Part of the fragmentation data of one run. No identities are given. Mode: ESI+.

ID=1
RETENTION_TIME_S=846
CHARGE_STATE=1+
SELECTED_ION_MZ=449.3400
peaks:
431.3285 = 100.0
291.2385 = 47.4
393.1325 = 39.2
289.1174 = 39.0
389.1817 = 33.6
142.0667 = 31.9
290.1088 = 31.3
391.0949 = 27.0
363.9914 = 26.8
364.9485 = 24.7
85.0899 = 22.2
392.0381 = 22.0
421.4171 = 18.3
413.1733 = 18.1
417.4424 = 16.1
414.2319 = 15.4
386.7349 = 15.1
405.4739 = 14.3
390.3433 = 13.4
337.2034 = 12.9
416.6771 = 12.6
408.1831 = 12.2
366.6786 = 11.7
432.3072 = 11.7
333.0469 = 11.5
363.2665 = 10.1
307.3773 = 9.4
351.1728 = 9.0

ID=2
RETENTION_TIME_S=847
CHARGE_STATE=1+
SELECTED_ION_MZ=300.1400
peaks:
283.1569 = 100.0
282.3056 = 55.8
258.1147 = 25.5
246.0371 = 21.4
242.1259 = 20.5
239.9310 = 19.1
241.0253 = 16.7
168.0836 = 16.2
265.2762 = 16.2
255.1779 = 14.9
128.1055 = 14.6
254.1214 = 13.6
256.3213 = 7.7
170.1957 = 7.4
237.0199 = 6.7
226.0984 = 6.5
276.0270 = 6.2
129.0520 = 6.0
284.1796 = 6.0
253.2178 = 5.4
169.1842 = 4.8
81.0298 = 4.8
125.0936 = 4.6
214.1081 = 4.3
136.0992 = 3.8
214.9254 = 3.7
270.0352 = 3.7

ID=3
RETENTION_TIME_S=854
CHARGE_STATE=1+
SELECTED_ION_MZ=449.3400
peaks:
149.0221 = 100.0
150.0269 = 81.4
128.9536 = 78.8
137.1317 = 49.5
205.2542 = 43.5
373.7613 = 40.9
246.2233 = 39.3
274.9484 = 38.9
212.2203 = 38.2
288.1562 = 37.8
125.1407 = 36.8
94.9819 = 35.7

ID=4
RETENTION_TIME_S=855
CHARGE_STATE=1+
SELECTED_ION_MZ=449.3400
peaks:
431.3171 = 100.0
141.1834 = 45.6
290.2094 = 45.4
291.1020 = 42.9
390.8094 = 35.3
389.3925 = 32.3
432.2923 = 30.0
289.3289 = 26.8
393.0354 = 24.3
307.3463 = 22.8
309.2410 = 20.1
363.9340 = 17.4
413.1719 = 15.2
364.9817 = 13.1
335.1569 = 12.5
417.3800 = 12.4
392.1525 = 11.2
337.2474 = 10.9
433.1459 = 10.8
308.2543 = 10.5
361.2217 = 10.2
404.4765 = 9.9
440.5070 = 9.2
414.1479 = 7.3
405.2368 = 7.3
295.0975 = 6.6
420.9914 = 6.3
123.0676 = 5.9

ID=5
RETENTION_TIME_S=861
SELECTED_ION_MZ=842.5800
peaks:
757.3837 = 100.0
808.3004 = 93.8
824.3520 = 86.3
782.7701 = 82.6
784.4661 = 78.4
810.3260 = 63.8
485.1516 = 57.9
721.3174 = 57.6
806.5236 = 53.6
827.4332 = 48.6
783.4767 = 48.4
786.3864 = 48.1
782.0939 = 47.0
631.3460 = 46.8
524.2742 = 44.9
762.2767 = 43.8
758.1364 = 43.8
803.4471 = 38.5
624.1064 = 30.8
471.3934 = 28.1
710.1666 = 27.6
702.4606 = 27.3
645.6718 = 26.8
760.4361 = 24.5
727.3854 = 24.2
490.5715 = 23.0
780.6771 = 22.8
797.8725 = 22.8

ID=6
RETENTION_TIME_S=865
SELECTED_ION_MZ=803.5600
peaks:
219.1483 = 100.0
220.1348 = 79.2
786.4843 = 68.1
785.8654 = 22.7
221.1189 = 17.9
730.4750 = 13.1
784.8741 = 7.8
203.1228 = 6.7
729.5941 = 5.1
204.1614 = 4.7

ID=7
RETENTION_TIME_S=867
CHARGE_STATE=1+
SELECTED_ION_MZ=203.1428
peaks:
175.1262 = 100.0
161.1587 = 82.1
185.1956 = 60.6
188.1984 = 16.1
129.0674 = 13.1
147.0726 = 12.6
121.1622 = 12.4
133.1391 = 9.4
109.1175 = 8.7
123.1411 = 8.6
131.1482 = 8.5
187.1867 = 6.8
161.9423 = 5.5
126.9883 = 5.5
105.0803 = 3.8

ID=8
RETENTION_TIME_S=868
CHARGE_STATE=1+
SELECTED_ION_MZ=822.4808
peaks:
766.4311 = 100.0
604.2725 = 80.7
548.2825 = 8.5
518.3328 = 7.9
386.1961 = 5.5

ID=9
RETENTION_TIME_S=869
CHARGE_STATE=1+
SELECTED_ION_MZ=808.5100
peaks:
808.5146 = 100.0
371.1769 = 11.6
370.1738 = 10.6
589.3445 = 8.9
590.3476 = 8.2
152.0068 = 5.4
372.1796 = 4.1
241.1566 = 2.7
219.1744 = 2.6
588.3412 = 2.4
220.1777 = 2.0
242.1599 = 1.9
153.0105 = 0.6

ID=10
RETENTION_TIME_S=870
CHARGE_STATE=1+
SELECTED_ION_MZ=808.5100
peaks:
808.5184 = 100.0
589.3476 = 34.7
590.3090 = 27.5
371.1482 = 15.1
370.1587 = 14.9
588.3373 = 11.4
372.1363 = 4.8
241.1322 = 3.0
242.1087 = 2.2

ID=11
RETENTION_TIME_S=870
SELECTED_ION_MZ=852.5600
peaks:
634.2395 = 100.0
767.5305 = 71.7
794.3499 = 55.8
808.0240 = 44.0
808.6765 = 31.0
590.1633 = 30.2
768.2803 = 28.7
813.6725 = 23.7
834.5139 = 23.6
641.9881 = 23.3
789.5335 = 22.4
836.7226 = 21.5
843.6251 = 21.3
835.4746 = 20.0
724.1292 = 19.1
806.4750 = 17.4
794.9788 = 16.2
816.9752 = 13.2
506.4259 = 12.5
687.3724 = 12.5
416.3068 = 12.5
732.7326 = 12.3
372.9734 = 12.2
560.3708 = 12.1
809.6686 = 11.5
572.0296 = 11.5
777.5274 = 11.4
592.5316 = 10.5

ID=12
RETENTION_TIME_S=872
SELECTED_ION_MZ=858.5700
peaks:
640.1885 = 100.0
822.4310 = 35.9
422.0302 = 27.8
604.2216 = 15.4
840.4898 = 9.8
622.2908 = 3.5
439.9977 = 3.5
385.9858 = 3.1
774.1981 = 3.1

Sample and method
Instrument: LTQ Velos ETD
Preparation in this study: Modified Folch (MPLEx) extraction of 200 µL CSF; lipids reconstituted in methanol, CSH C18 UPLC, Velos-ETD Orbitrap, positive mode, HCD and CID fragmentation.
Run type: pooled QC
Method: lipidomics LC-MS/MS positive mode
Study: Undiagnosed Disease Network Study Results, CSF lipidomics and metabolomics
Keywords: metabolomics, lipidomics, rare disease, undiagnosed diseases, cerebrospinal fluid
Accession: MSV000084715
